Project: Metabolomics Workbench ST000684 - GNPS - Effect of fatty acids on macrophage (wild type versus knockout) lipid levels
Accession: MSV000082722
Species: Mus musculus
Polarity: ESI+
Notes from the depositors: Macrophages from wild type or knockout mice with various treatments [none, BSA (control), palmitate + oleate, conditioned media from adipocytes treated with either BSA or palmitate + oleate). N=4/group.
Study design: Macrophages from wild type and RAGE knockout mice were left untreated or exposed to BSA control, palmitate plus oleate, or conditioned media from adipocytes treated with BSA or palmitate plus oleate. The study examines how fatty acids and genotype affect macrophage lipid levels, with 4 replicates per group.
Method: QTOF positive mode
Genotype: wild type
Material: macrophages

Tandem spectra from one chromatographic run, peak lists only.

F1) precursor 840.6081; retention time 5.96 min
Major: 782.570; 840.607. Moderate: 184.072; 655.556. Minor: 653.543; 654.532; 755.534; 822.628; 823.565.

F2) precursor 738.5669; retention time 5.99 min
Major: 597.490. Moderate: 184.073; 313.274; 549.484; 553.504; 555.493; 679.490. Minor: 186.074; 311.258; 552.508; 553.531; 679.444.

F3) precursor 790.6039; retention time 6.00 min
Major: 732.553. Moderate: 184.073; 605.540; 649.518. Minor: 369.350.

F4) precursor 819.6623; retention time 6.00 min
Major: 732.554. Moderate: 184.072. Minor: 761.590.

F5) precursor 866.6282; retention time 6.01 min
Major: 808.578; 866.626. Moderate: 184.072; 807.572.

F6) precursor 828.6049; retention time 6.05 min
Major: 184.073; 645.483; 769.476; 770.568. Moderate: 623.501; 627.534; 628.536; 629.541; 643.556; 768.550.

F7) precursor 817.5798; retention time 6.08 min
Major: 184.072; 628.536; 759.573. Moderate: 758.574. Minor: 185.076; 627.534; 800.558.

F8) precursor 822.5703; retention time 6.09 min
Major: 184.072; 637.524; 764.555. Moderate: 185.076; 385.279; 387.290; 627.542; 653.556; 721.544; 763.461; 804.585. Minor: 436.271.

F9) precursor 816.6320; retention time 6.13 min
Major: 184.074; 627.531; 758.571. Minor: 341.309; 629.544; 631.551; 782.569.

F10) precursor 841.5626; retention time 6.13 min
Major: 656.560; 783.574. Moderate: 184.074; 654.553; 655.553; 758.563; 782.564.

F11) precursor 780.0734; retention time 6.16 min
Major: 184.073; 591.534; 597.485; 721.478; 759.572. Moderate: 146.981; 185.076; 575.505; 639.528; 722.558; 758.569; 760.574; 763.548.

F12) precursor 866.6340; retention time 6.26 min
Major: 808.585; 866.628. Moderate: 184.072; 681.570.

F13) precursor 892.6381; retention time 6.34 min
Major: 834.602; 892.645. Moderate: 184.072. Minor: 809.593.

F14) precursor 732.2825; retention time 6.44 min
Major: 184.073; 185.076. Moderate: 714.596. Minor: 125.000; 730.274.

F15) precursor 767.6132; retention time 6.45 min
Major: 184.073; 185.076; 626.523. Moderate: 339.290; 527.334; 625.519; 765.126. Minor: 125.000; 340.293; 480.345; 481.349; 526.325; 579.531.

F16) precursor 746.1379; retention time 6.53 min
Major: 184.073. Moderate: 185.076; 186.078. Minor: 744.200.

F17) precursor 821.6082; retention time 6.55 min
Major: 821.620. Moderate: 184.073; 763.599. Minor: 185.077; 186.078; 734.571; 762.593.

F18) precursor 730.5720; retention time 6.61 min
Major: 589.518; 730.563. Moderate: 184.073. Minor: 590.519.

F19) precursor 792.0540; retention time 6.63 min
Major: 184.073; 607.555; 651.534. Moderate: 605.548; 606.553. Minor: 734.576.

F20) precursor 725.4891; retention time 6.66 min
Major: 361.274; 362.277; 364.261; 365.265; 584.512. Moderate: 203.180; 266.284; 267.288; 269.227; 270.230; 279.269; 280.272; 484.283; 485.287; 583.510; 707.521. Minor: 204.183; 723.216.

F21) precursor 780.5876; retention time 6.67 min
Major: 639.535; 780.580. Moderate: 184.073. Minor: 611.541; 640.540.

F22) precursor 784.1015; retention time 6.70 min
Major: 184.073. Moderate: 185.076. Minor: 186.078; 599.516; 629.545; 725.514; 782.568.

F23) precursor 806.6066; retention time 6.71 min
Major: 806.605. Moderate: 184.073; 665.549; 748.576; 786.601.

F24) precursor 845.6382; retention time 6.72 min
Major: 787.605; 845.643. Moderate: 184.073; 786.596. Minor: 185.075.

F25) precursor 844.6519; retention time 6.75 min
Major: 786.601. Moderate: 184.073. Minor: 787.605.

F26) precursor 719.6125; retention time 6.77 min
Major: 184.073; 578.522. Moderate: 185.076; 577.519. Minor: 479.332; 717.275.

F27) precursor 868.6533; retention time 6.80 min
Major: 810.602; 868.645. Moderate: 184.073; 683.594.

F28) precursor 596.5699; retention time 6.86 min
Major: 596.574. Moderate: 59.063. Minor: 165.090; 225.122; 264.265; 309.170; 487.383; 520.511; 533.473; 534.452; 543.521; 547.492; 547.533; 561.463; 561.499; 579.441; 579.496; 579.570.

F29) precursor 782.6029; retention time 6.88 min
Major: 782.593. Moderate: 184.072; 627.533; 641.548. Minor: 341.304.

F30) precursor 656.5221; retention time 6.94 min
Major: 311.254; 656.532. Moderate: 293.233; 309.049; 385.268; 385.284; 518.454; 579.327; 591.375; 621.414; 621.522; 639.481; 639.506; 639.564. Minor: 281.020; 283.237; 621.452; 621.479.
